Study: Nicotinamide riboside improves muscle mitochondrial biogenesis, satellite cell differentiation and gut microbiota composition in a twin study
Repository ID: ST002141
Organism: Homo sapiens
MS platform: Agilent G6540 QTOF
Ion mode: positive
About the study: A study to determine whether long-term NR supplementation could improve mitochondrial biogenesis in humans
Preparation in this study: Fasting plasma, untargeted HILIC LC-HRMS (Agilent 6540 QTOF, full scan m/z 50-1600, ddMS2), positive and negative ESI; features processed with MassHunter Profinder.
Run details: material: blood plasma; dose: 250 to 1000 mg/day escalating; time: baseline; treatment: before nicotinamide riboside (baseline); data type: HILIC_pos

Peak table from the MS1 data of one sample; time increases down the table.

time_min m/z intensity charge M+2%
4.16 166.122 5.5e2 - -
4.16 105.042 4.9e2 - -
4.17 266.106 7.2e2 - -
4.17 351.328 6.2e2 - -
4.17 257.227 5.0e2 - -
4.18 425.365 7.7e2 - -
4.18 392.284 6.5e2 - -
4.18 203.063 5.9e2 - -
4.18 257.223 4.0e2 - -
4.18 432.278 4.0e2 - -
4.18 184.985 3.7e2 - -
4.19 224.131 5.7e2 - -
4.19 127.086 5.1e2 - -
4.19 354.337 4.4e2 - -
4.19 152.070 3.6e2 - -
4.20 213.114 5.5e2 - -
4.20 153.102 5.3e2 - -
4.20 178.123 4.7e2 - -
4.20 117.090 4.6e2 - -
4.20 149.023 4.5e2 - -
4.20 586.457 4.5e2 - -
4.20 235.000 4.3e2 - -
4.21 171.149 5.6e2 - -
4.21 111.091 5.4e2 - -
4.22 211.097 6.3e2 - -
4.22 386.126 5.0e2 - -
4.22 385.349 4.7e2 - -
4.22 388.257 4.4e2 - -
4.22 312.161 4.3e2 - -
4.22 372.273 3.7e2 - -
4.23 211.144 6.0e2 - -
4.23 585.477 4.2e2 - -
4.24 272.234 6.0e2 - -
4.24 290.107 4.2e2 - -
4.25 256.173 6.6e2 - -
4.25 601.471 5.6e2 - -
4.25 281.196 4.8e2 - -
4.25 157.170 4.6e2 - -
4.25 257.221 3.7e2 - -
4.26 383.394 8.0e2 - -
4.26 158.154 7.5e2 - -
4.26 285.299 7.3e2 - -
4.26 688.519 4.7e2 - -
4.26 225.130 4.1e2 - -
4.26 200.167 3.6e2 - -
4.27 294.174 7.1e2 - -
4.27 382.382 6.6e2 - -
4.27 498.400 6.3e2 - -
4.27 162.128 6.1e2 - -
4.27 538.539 5.4e2 - -
4.27 243.205 5.1e2 - -
4.27 515.412 4.4e2 - -
4.27 297.243 4.1e2 - -
4.28 352.215 7.4e2 - -
4.28 208.135 6.9e2 - -
4.28 229.197 6.0e2 - -
4.28 89.060 5.4e2 - -
4.28 566.569 5.3e2 - -
4.28 170.129 4.5e2 - -
4.28 310.135 4.3e2 - -
4.28 202.180 4.3e2 - -
4.28 234.221 4.3e2 - -
4.28 131.082 4.1e2 - -
4.29 396.333 5.4e2 - -
4.30 226.180 6.5e2 - -
4.30 114.091 5.9e2 - -
4.30 155.117 5.9e2 - -
4.30 224.096 5.7e2 - -
4.30 346.129 3.6e2 - -
4.31 139.050 6.7e2 - -
4.31 272.257 5.0e2 - -
4.32 143.081 5.8e2 - -
4.32 288.228 5.2e2 - -
4.32 308.116 4.3e2 - -
4.32 104.071 4.1e2 - -
4.33 223.156 7.1e2 - -
4.33 364.145 4.6e2 - -
4.33 186.123 3.9e2 - -
4.34 338.145 5.2e2 - -
4.34 378.325 4.6e2 - -
4.34 193.974 3.9e2 - -
4.36 179.126 7.0e2 - -
4.36 132.066 5.8e2 - -
4.36 141.102 5.1e2 - -
4.36 243.206 4.6e2 - -
4.37 289.294 6.3e2 - -
4.37 199.130 5.7e2 - -
4.37 165.112 5.5e2 - -
4.37 347.315 3.8e2 - -
4.38 358.365 8.0e2 - -
4.38 709.507 4.8e2 - -
4.39 344.228 6.8e2 - -
4.39 386.122 5.3e2 - -
4.39 262.253 5.1e2 - -
4.39 128.116 3.8e2 - -
4.39 294.171 3.8e2 - -
4.40 300.200 6.3e2 - -
4.40 156.113 6.3e2 - -
4.40 158.962 5.7e2 - -
4.40 166.087 5.2e2 - -
4.40 111.054 4.3e2 - -
4.40 150.128 3.8e2 - -
4.40 436.338 3.8e2 - -
4.41 127.085 5.5e2 - -
4.41 388.254 5.0e2 - -
4.41 385.347 4.4e2 - -
4.41 346.131 4.1e2 - -
4.42 149.023 5.2e2 - -
4.42 364.141 5.1e2 - -
4.42 236.939 4.3e2 - -
4.43 150.112 4.8e2 - -
4.44 171.150 5.6e2 - -
4.44 440.384 4.5e2 - -
4.44 79.990 4.1e2 - -
4.44 585.463 4.1e2 - -
4.45 199.179 5.1e2 - -
4.45 548.493 4.4e2 - -
4.45 127.074 4.3e2 - -
4.45 174.127 3.6e2 - -
4.46 408.179 6.9e2 - -
4.46 557.446 6.0e2 - -
4.46 281.194 4.7e2 - -
4.47 352.213 5.1e2 - -
4.47 394.161 4.1e2 - -
4.47 298.219 3.7e2 - -
4.48 428.340 6.9e2 - -
4.49 256.177 6.1e2 - -
4.49 381.343 4.3e2 - -
4.49 89.070 3.6e2 - -
4.50 266.221 7.5e2 - -
4.50 358.368 7.0e2 - -
4.50 392.285 6.2e2 - -
4.50 242.219 5.6e2 - -
4.50 115.086 5.5e2 - -
4.50 601.468 5.4e2 - -
4.50 313.237 5.2e2 - -
4.50 181.133 5.0e2 - -
4.50 128.117 4.5e2 - -
4.50 225.130 3.9e2 - -
4.52 157.132 7.0e2 - -
4.52 155.081 4.6e2 - -
4.52 227.209 3.6e2 - -
4.53 268.155 5.4e2 - -
4.53 209.135 4.3e2 - -
4.53 558.427 4.3e2 - -
4.53 672.523 4.1e2 - -
4.53 228.230 3.9e2 - -
4.53 440.357 3.6e2 - -
4.54 285.296 6.5e2 - -
4.54 364.144 4.1e2 - -
4.55 300.290 6.7e2 - -
4.55 256.173 6.6e2 - -
4.55 322.285 6.2e2 - -
4.55 601.479 5.5e2 - -
4.55 311.056 3.9e2 - -
4.56 383.399 6.9e2 - -
4.56 310.132 6.2e2 - -
4.56 138.058 5.9e2 - -
4.56 196.127 5.8e2 - -
4.56 234.222 5.1e2 - -
4.56 162.128 5.0e2 - -
4.56 279.158 4.9e2 - -
4.56 572.455 4.5e2 - -
4.56 454.373 3.8e2 - -
4.56 211.143 3.8e2 - -
4.57 123.089 3.8e2 - -
4.58 288.228 5.9e2 - -
4.58 392.248 5.1e2 - -
4.58 396.335 4.5e2 - -
4.59 312.238 5.8e2 - -
4.59 156.113 5.6e2 - -
4.59 378.327 4.6e2 - -
4.59 288.089 4.3e2 - -
4.59 283.262 4.2e2 - -
4.59 435.273 4.1e2 - -
4.59 385.354 4.1e2 - -
4.59 243.204 4.0e2 - -
4.59 613.475 3.9e2 - -
4.60 281.197 6.7e2 - -
4.60 197.128 6.2e2 - -
4.60 224.095 5.3e2 - -
4.61 316.322 7.9e2 - -
4.61 174.123 7.0e2 - -
4.61 358.093 5.8e2 - -
4.61 312.158 5.2e2 - -
4.61 114.091 5.2e2 - -
4.61 170.126 4.6e2 - -
4.61 141.067 4.4e2 - -
4.61 394.162 4.2e2 - -
4.61 117.065 4.1e2 - -
4.62 381.342 4.8e2 - -
4.63 256.263 7.8e2 - -
4.63 132.066 5.7e2 - -
4.64 428.382 5.8e2 - -
4.64 530.405 5.4e2 - -
4.64 413.264 3.7e2 - -
4.65 571.460 7.3e2 - -
4.65 517.393 7.1e2 - -
4.65 178.122 6.1e2 - -
4.65 158.963 5.3e2 - -
4.65 234.149 4.8e2 - -
4.66 754.618 6.2e2 1 -
4.66 289.292 4.6e2 - -
4.66 334.303 4.1e2 - -
4.67 212.120 6.2e2 - -
4.67 300.202 6.0e2 - -
4.67 391.342 5.3e2 - -
4.67 297.244 4.5e2 - -
4.67 100.111 4.4e2 - -
4.67 256.181 4.1e2 - -
4.67 213.117 3.7e2 - -
4.67 214.181 3.7e2 - -
4.68 358.371 4.6e2 - -
4.68 363.311 4.2e2 - -
4.69 565.567 6.8e2 - -
4.69 209.137 4.4e2 - -
4.69 84.960 3.9e2 - -
4.69 345.241 3.7e2 - -
4.69 211.140 3.6e2 - -
4.70 229.199 4.3e2 - -
4.70 349.294 3.7e2 - -
4.70 372.347 3.6e2 - -
4.71 282.279 6.1e2 - -
4.71 343.296 6.1e2 - -
4.71 497.421 5.0e2 - -
4.71 89.060 3.9e2 - -
4.71 558.431 3.9e2 - -
4.72 156.115 4.1e2 - -
4.72 198.161 3.8e2 - -
4.72 265.166 3.7e2 - -
4.73 174.126 6.3e2 - -
4.73 522.356 5.4e2 - -
4.73 104.959 4.5e2 - -
4.74 158.964 7.8e2 - -
4.74 453.397 7.2e2 - -
4.74 279.157 6.2e2 - -
4.74 152.947 5.3e2 - -
4.74 138.091 5.0e2 - -
4.74 354.339 3.7e2 - -
4.74 506.279 3.7e2 - -
4.74 585.443 3.7e2 - -
4.74 262.254 3.6e2 - -
4.74 244.264 3.6e2 - -
4.75 430.161 6.9e2 - -
4.75 237.233 5.6e2 - -
4.75 170.129 4.9e2 - -
4.75 152.071 4.3e2 - -
4.76 199.128 6.5e2 - -
4.76 559.515 6.2e2 - -
4.76 296.214 6.1e2 - -
4.76 80.948 6.0e2 - -
4.76 685.434 5.6e2 - -
4.76 211.143 5.5e2 - -
4.76 374.364 4.8e2 - -
4.77 90.977 6.9e2 - -
4.77 386.124 4.6e2 - -
4.77 606.380 4.1e2 - -
4.78 227.155 8.0e2 - -
4.78 250.179 7.2e2 - -
4.78 193.974 5.5e2 - -
4.78 226.158 5.2e2 - -
4.78 128.081 4.9e2 - -
4.78 100.111 4.2e2 - -
4.78 110.059 3.6e2 - -
4.79 280.235 3.9e2 - -
4.80 281.198 5.9e2 - -
4.80 199.133 5.6e2 - -
4.80 702.533 5.2e2 - -
4.80 162.126 4.9e2 - -
4.80 268.157 4.8e2 - -
4.80 312.234 3.9e2 - -
4.80 601.473 3.6e2 - -
4.80 169.097 3.6e2 - -
4.81 435.321 7.7e2 - -
4.81 196.150 5.7e2 - -
4.81 502.291 3.7e2 - -
4.81 385.350 3.6e2 - -
4.82 469.393 7.8e2 - -
4.82 517.389 5.9e2 - -
4.82 599.459 5.4e2 - -
4.82 470.434 5.2e2 - -
4.82 183.112 5.1e2 - -
4.82 225.130 5.0e2 - -
4.82 413.263 4.2e2 - -
4.82 64.927 3.6e2 - -
4.83 118.122 4.6e2 - -
4.83 156.112 4.5e2 - -
4.83 155.082 4.5e2 - -
4.84 179.127 5.4e2 - -
4.84 659.511 3.6e2 - -
4.85 336.316 7.8e2 - -
4.85 220.169 5.0e2 - -
4.85 171.150 5.0e2 - -
4.85 609.341 4.8e2 - -
4.85 215.126 3.9e2 - -
4.86 272.234 7.9e2 - -
4.86 344.228 5.8e2 - -
4.86 208.170 5.0e2 - -
4.86 369.384 4.7e2 - -
4.86 197.129 3.8e2 - -
4.87 388.255 4.8e2 - -
4.87 133.076 4.7e2 - -
4.87 372.345 4.0e2 - -
4.88 139.050 5.0e2 - -
4.88 311.055 4.7e2 - -
4.88 115.086 4.5e2 - -
4.88 288.088 4.3e2 - -
4.88 562.340 3.9e2 - -
4.89 522.358 5.6e2 - -
4.89 303.138 4.0e2 - -
4.89 506.281 3.8e2 - -
4.91 213.196 7.1e2 - -
4.91 409.370 6.8e2 - -
4.91 281.193 5.7e2 - -
4.91 425.363 5.5e2 - -
4.91 117.091 3.8e2 - -
4.91 131.961 3.6e2 - -
4.92 235.001 6.5e2 - -
4.92 351.330 6.2e2 - -
4.92 150.113 4.8e2 - -
4.92 688.519 4.6e2 - -
4.92 644.491 4.4e2 - -
4.92 166.087 3.9e2 - -
4.93 600.474 7.2e2 - -
4.93 497.427 5.0e2 - -
4.93 272.258 4.7e2 - -
4.93 124.039 4.3e2 - -
4.93 599.465 4.2e2 - -
4.93 228.230 3.8e2 - -
4.94 242.224 6.6e2 - -
4.94 188.165 5.4e2 - -
4.94 131.163 4.7e2 - -
4.94 126.055 4.3e2 - -
4.94 114.055 4.2e2 - -
4.94 214.252 3.6e2 - -
4.95 428.381 7.7e2 - -
4.95 262.253 6.9e2 - -
4.95 202.180 4.3e2 - -
4.95 313.367 4.2e2 - -
4.96 279.160 5.0e2 - -
4.96 586.458 4.8e2 - -
4.96 152.071 4.7e2 - -
4.96 358.094 4.6e2 - -
4.96 558.431 3.7e2 - -
4.97 297.241 5.3e2 - -
4.97 310.134 5.3e2 - -
4.97 325.204 4.9e2 - -
4.97 381.342 4.2e2 - -
4.97 324.159 3.7e2 - -
4.98 312.239 6.6e2 - -
4.98 532.303 6.1e2 - -
4.98 522.349 5.2e2 - -
4.98 585.450 4.4e2 - -
4.98 150.111 4.3e2 - -
4.98 284.332 4.2e2 - -
4.98 210.114 4.0e2 - -
4.98 599.457 3.6e2 - -
4.99 274.273 6.5e2 - -
4.99 530.403 5.7e2 - -
4.99 615.488 5.2e2 - -
4.99 84.959 4.8e2 - -
4.99 234.150 4.7e2 - -
4.99 282.279 4.5e2 - -
4.99 458.263 4.2e2 - -
4.99 234.999 4.0e2 - -
4.99 181.134 3.9e2 - -
5.00 572.449 4.7e2 - -
5.00 180.105 3.7e2 - -
5.01 425.368 7.1e2 - -
5.01 223.155 7.0e2 - -
5.01 628.497 6.5e2 - -
5.01 128.081 5.1e2 - -
5.01 197.129 4.9e2 - -
5.01 497.421 4.7e2 - -
5.01 634.363 4.6e2 - -
5.02 226.161 7.1e2 - -
5.03 174.124 7.3e2 - -
5.03 250.178 7.1e2 - -
5.03 109.076 5.4e2 - -
5.03 211.142 5.1e2 - -
5.04 400.220 5.0e2 - -
5.04 261.961 4.2e2 - -
5.04 142.049 3.9e2 - -
5.05 114.064 4.8e2 - -
5.05 176.142 4.2e2 - -
5.05 172.956 3.6e2 - -
5.06 384.344 6.8e2 - -
5.06 343.296 6.8e2 - -
5.06 203.064 6.2e2 - -
5.06 576.318 4.8e2 - -
5.06 196.150 4.5e2 - -
5.06 133.074 4.4e2 - -
5.06 183.114 4.1e2 - -
5.06 558.439 3.6e2 - -
5.07 136.062 7.7e2 - -
5.07 311.056 5.4e2 - -
5.07 208.167 4.5e2 - -
5.07 181.131 3.9e2 - -
5.08 333.299 6.5e2 - -
5.08 125.070 4.0e2 - -
